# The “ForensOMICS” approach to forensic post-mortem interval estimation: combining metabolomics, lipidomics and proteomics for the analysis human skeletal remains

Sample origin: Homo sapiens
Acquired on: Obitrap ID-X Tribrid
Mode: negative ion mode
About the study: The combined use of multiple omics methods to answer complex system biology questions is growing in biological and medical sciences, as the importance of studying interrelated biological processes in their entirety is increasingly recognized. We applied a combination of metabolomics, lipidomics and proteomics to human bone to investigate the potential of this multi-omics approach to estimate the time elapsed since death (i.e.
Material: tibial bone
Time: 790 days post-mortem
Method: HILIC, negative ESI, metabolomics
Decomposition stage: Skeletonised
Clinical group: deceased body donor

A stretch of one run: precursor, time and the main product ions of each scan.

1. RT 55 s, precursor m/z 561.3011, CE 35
102.0240|644
112.9849|999
174.1469|637
237.1900|739
266.1337|728
288.9349|745

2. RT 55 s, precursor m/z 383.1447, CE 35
66.0296|520
84.0086|999
94.9684|707
161.0195|640
234.8678|665
278.7026|619
383.1416|555

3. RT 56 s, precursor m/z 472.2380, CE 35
127.0751|878
176.1158|999
191.8617|841
199.8312|894
200.9462|921
246.8435|946
408.0202|847

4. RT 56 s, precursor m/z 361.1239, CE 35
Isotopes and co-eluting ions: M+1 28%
61.9879|999
189.9558|64
196.0677|55
197.1504|65
220.2063|59
279.8475|61

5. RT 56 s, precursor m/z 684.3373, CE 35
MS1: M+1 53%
123.1318|862
129.0954|818
211.0111|800
401.2029|876
464.9993|999
481.0595|975
580.3938|860

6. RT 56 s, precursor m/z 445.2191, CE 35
68.9952|319
86.9815|45
112.9849|999
243.9788|41
261.7931|46
318.8359|50

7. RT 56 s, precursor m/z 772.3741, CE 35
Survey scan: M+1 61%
100.9330|625
115.8509|239
115.9204|290
121.8490|276
130.0051|294
149.8832|285
158.9746|999
174.8903|323

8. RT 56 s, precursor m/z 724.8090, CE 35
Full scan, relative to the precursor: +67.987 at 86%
89.9797|440
112.9857|677
142.8264|410
197.0220|447
205.9530|430
248.8994|999
316.8857|528
327.9852|418
384.8744|518
396.8689|510
452.8604|752
493.1229|461
520.8491|479
531.1024|422

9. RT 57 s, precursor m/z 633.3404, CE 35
78.2953|136
95.7848|133
97.8781|143
125.4205|143
169.7612|180
173.4038|999
578.9325|150

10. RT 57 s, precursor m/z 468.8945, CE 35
83.0429|296
129.9753|999
149.8891|325
327.3602|413
405.3732|308

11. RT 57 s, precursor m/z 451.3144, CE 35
74.9986|821
121.9126|832
204.1948|896
231.8496|999
232.2057|959
246.8822|898
315.7329|918
360.6605|926

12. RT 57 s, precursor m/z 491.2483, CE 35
72.0136|84
100.9330|927
105.9269|79
115.9200|556
158.9746|999
272.1989|86
296.8984|100
330.9163|81
331.2665|109
404.2663|92

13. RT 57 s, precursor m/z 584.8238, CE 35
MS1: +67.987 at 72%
109.8843|448
124.0940|441
140.0942|450
187.0062|463
195.8571|460
201.8840|577
223.0888|428
244.8877|999
312.8742|574

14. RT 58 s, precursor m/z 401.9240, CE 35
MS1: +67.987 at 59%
120.9776|316
129.9752|999
145.8137|273
196.0794|286
197.1057|325
212.2492|260
383.2990|275

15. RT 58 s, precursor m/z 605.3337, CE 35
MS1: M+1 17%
100.9331|997
112.9851|312
115.9200|623
139.8721|216
158.9747|999
248.8993|256
279.3410|229

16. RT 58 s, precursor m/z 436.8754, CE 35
67.9753|869
68.0387|979
91.0676|819
93.8958|800
134.1032|820
164.9266|999
174.9546|977
294.2003|833
424.9132|806

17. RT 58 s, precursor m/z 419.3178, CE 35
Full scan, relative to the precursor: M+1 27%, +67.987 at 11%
73.9875|207
89.0238|999
148.9561|548
390.3006|239

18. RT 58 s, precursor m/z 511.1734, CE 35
82.8989|251
102.9562|705
141.8138|262
158.9751|304
193.1877|285
206.9407|254
225.2585|267
238.9307|528
260.8820|310
315.0616|286
333.0721|999
393.4268|258
395.8058|261
465.1691|667
474.4784|238
481.9970|245

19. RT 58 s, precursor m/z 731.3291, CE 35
100.9336|999
105.1328|696
158.9757|765
200.7864|585
309.2471|682
322.9037|699
463.2886|789
605.6694|582
612.5096|649
648.6744|646

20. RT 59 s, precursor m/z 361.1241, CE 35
61.9878|999
68.9416|68
108.0739|58
114.8614|66
119.8967|59
150.9481|61
196.9740|60
215.1543|59
236.8160|60
280.2243|75
296.2450|72

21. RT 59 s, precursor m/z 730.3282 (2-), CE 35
158.9748|467
173.4010|878
173.4109|999
288.4405|149
416.0676|154
462.2851|290
552.3342|329
594.3786|250
684.4308|422
693.0989|187
1038.8534|147

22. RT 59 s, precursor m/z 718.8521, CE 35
82.0753|324
174.9563|999
186.1195|292
289.7677|298
310.8706|406
378.8584|400
446.8444|467
703.8636|320
710.0946|352

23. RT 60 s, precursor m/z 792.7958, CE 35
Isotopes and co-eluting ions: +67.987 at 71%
104.0477|422
106.0964|481
117.8749|539
120.0210|696
129.0596|675
130.0254|713
161.8539|698
597.0820|999
782.0549|944

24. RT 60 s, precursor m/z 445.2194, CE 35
68.9952|293
74.0104|48
74.0132|57
112.9850|999
141.0805|49
186.0037|55
240.9273|66
275.6992|53
393.2598|58

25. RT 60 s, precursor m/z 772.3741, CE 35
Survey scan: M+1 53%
93.9491|212
95.0908|218
100.9328|831
115.9201|585
144.1914|322
158.9743|999
408.7822|409
726.4747|484

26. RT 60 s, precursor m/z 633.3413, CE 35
77.1435|149
83.5023|152
88.2690|190
95.3440|169
112.6184|153
144.2316|162
147.2943|222
147.3033|330
147.3124|779
147.3217|365
147.3308|255
154.9722|155
173.4002|270
173.4094|999
224.4284|173
267.5359|154
286.0192|163
620.6549|154

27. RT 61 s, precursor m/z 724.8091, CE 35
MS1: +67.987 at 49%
112.9857|676
149.9897|407
248.8996|639
316.8882|531
452.8034|491
452.8639|999

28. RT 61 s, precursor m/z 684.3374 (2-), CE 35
121.1398|83
135.7034|105
139.4633|89
150.7497|100
173.4024|999
173.4118|407
244.0251|115
478.8299|125
506.3208|136
789.0040|137
958.6078|138
1177.9683|164

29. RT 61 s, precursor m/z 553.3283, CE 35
76.0533|436
100.9330|949
108.1152|493
158.9742|999
177.9480|455
204.7927|463
425.9248|460

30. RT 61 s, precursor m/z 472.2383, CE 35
269.2708|807
284.0286|864
335.9903|802
393.2952|999
393.6989|811
